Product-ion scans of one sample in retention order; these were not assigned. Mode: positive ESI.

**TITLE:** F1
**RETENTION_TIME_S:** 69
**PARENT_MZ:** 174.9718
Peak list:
97.993/59
106.998/66
116.003/100
117.000/20
125.010/19
137.002/36
146.005/71
147.001/17
156.962/19
174.971/21
//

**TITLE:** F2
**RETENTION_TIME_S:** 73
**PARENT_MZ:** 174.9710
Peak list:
97.992/15
106.999/41
107.995/19
116.003/46
126.009/11
137.000/76
138.002/20
146.005/100
147.004/9
174.969/44
//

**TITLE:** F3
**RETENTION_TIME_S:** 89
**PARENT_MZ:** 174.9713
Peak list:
97.994/51
100.073/17
101.003/23
106.998/59
116.004/100
125.011/21
137.000/79
138.963/21
146.007/64
174.970/26
//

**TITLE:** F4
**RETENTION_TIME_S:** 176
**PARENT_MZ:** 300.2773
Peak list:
140.141/14
192.023/7
211.031/7
220.100/7
223.089/11
225.088/7
232.934/7
263.736/12
298.154/17
300.276/100
//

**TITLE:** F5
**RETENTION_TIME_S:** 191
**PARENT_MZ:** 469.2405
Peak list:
199.150/18
249.073/19
337.155/18
337.254/26
412.284/56
413.290/36
430.289/22
430.342/21
431.296/29
469.240/100
//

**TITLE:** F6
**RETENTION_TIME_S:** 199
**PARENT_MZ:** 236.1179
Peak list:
129.052/6
136.076/5
146.072/6
147.055/7
154.974/6
178.071/6
218.087/10
219.089/12
220.088/19
236.118/100
//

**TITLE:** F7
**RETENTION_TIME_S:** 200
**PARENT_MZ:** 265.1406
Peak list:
123.020/9
137.045/7
141.073/8
169.052/9
193.048/8
198.089/7
221.116/12
233.110/9
236.031/8
265.140/100
//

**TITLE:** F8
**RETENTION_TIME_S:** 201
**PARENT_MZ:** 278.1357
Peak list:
83.050/8
101.004/8
149.024/8
171.968/9
190.029/8
203.103/100
203.144/8
221.119/22
258.254/8
278.135/10
//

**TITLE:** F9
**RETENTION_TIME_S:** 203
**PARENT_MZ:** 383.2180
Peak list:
203.102/100
204.105/20
205.111/3
206.182/2
221.112/10
222.116/3
244.124/3
383.216/4
//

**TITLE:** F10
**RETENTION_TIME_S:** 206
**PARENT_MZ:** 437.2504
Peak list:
180.078/6
195.095/5
225.043/4
281.134/5
293.137/7
349.161/12
350.177/6
357.206/5
435.235/5
437.247/100
//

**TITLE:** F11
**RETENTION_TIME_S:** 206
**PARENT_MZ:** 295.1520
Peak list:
135.014/6
160.085/7
165.996/7
191.103/17
193.092/7
196.088/7
237.115/7
254.903/7
293.207/7
295.152/100
//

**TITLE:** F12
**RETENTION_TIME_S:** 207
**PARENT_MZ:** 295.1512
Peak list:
123.121/8
191.104/11
197.101/6
209.121/7
216.104/6
271.062/6
277.218/6
281.032/7
293.146/6
295.150/100
//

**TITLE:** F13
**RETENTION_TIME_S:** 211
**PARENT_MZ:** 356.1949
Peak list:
157.060/49
195.091/51
233.097/53
248.115/87
277.133/80
287.030/52
319.048/52
338.160/100
354.334/49
356.190/100
//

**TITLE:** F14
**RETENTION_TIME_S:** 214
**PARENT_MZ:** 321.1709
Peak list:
106.062/4
162.971/6
193.128/3
223.120/20
240.986/4
242.139/3
255.209/5
319.218/5
319.382/3
321.169/100
//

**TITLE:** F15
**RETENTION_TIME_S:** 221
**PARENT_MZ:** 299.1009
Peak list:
124.110/6
143.078/6
162.975/7
211.101/6
253.195/6
257.249/13
264.739/6
294.845/6
297.105/8
299.100/100
//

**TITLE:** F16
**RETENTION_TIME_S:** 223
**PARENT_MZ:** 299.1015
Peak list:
135.044/4
211.072/4
214.988/4
222.919/5
223.078/4
239.256/4
257.246/7
279.187/4
280.139/4
299.103/100
//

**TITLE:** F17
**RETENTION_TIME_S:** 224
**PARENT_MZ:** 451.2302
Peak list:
179.067/30
219.097/22
278.149/24
310.140/20
319.152/45
363.139/13
434.227/17
435.227/20
448.254/16
451.231/100
//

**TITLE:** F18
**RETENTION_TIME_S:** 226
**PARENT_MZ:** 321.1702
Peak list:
151.054/8
197.093/9
223.121/10
240.984/12
241.131/9
245.216/13
301.216/12
305.215/10
319.226/24
321.170/100
//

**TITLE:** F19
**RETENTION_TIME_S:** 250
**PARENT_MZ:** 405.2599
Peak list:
154.096/5
187.004/5
223.059/5
285.212/5
324.902/5
355.223/5
362.757/5
387.221/4
403.243/10
405.261/100
//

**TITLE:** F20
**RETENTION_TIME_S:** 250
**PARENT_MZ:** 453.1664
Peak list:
123.117/8
128.059/8
178.095/14
218.107/10
219.098/9
233.152/9
319.152/9
451.236/15
451.259/12
453.167/100
//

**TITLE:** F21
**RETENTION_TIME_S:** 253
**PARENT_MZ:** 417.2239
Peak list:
119.082/37
246.160/17
274.151/16
319.151/15
329.169/15
330.178/32
371.181/24
415.210/19
415.240/21
417.224/100
//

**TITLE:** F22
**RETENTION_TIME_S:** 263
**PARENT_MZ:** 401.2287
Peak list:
117.069/33
135.084/31
188.152/35
196.086/34
223.130/31
259.913/38
261.089/32
319.062/35
359.221/78
401.226/100
//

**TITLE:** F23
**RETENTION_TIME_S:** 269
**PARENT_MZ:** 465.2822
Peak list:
118.031/9
217.108/8
241.067/18
263.127/13
377.195/28
378.195/14
403.229/15
405.271/11
447.266/11
465.279/100
//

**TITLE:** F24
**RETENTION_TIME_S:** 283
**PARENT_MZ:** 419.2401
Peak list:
247.130/14
264.130/9
307.008/8
329.140/10
330.146/8
331.148/54
332.150/8
402.235/9
417.224/21
419.238/100
//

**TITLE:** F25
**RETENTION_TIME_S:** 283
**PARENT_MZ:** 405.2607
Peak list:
133.069/7
206.925/7
226.943/6
228.914/6
261.146/7
331.170/8
343.880/7
346.687/6
403.241/41
405.258/100
//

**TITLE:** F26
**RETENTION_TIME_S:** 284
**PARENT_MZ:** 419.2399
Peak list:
177.087/9
179.066/11
233.117/10
275.121/20
319.148/9
331.148/44
332.149/9
395.134/9
417.222/19
419.239/100
//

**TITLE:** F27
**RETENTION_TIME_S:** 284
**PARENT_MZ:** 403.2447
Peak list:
143.085/7
167.031/6
202.025/6
273.153/6
281.079/6
291.070/6
359.252/7
401.225/13
401.290/7
403.243/100
//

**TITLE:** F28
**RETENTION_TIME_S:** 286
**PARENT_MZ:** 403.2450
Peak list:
112.993/5
139.001/5
196.088/5
301.160/6
322.889/5
335.892/6
337.130/5
361.220/5
401.229/27
403.244/100
//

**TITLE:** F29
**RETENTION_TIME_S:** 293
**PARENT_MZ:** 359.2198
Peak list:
107.052/6
115.042/6
193.081/6
227.099/6
257.087/7
288.918/14
293.084/7
300.991/7
315.191/10
359.216/100
//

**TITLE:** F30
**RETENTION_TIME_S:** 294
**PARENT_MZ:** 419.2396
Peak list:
219.097/23
220.105/15
234.120/14
246.158/21
263.121/22
331.151/36
332.153/21
402.242/12
417.224/22
419.239/100
//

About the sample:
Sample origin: Cyanobacteria
Mass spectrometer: maXis
Preparation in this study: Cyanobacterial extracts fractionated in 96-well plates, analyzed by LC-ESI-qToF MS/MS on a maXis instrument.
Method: LC-ESI-qToF MS/MS, maXis
Dataset: Cyanobacteria
Repository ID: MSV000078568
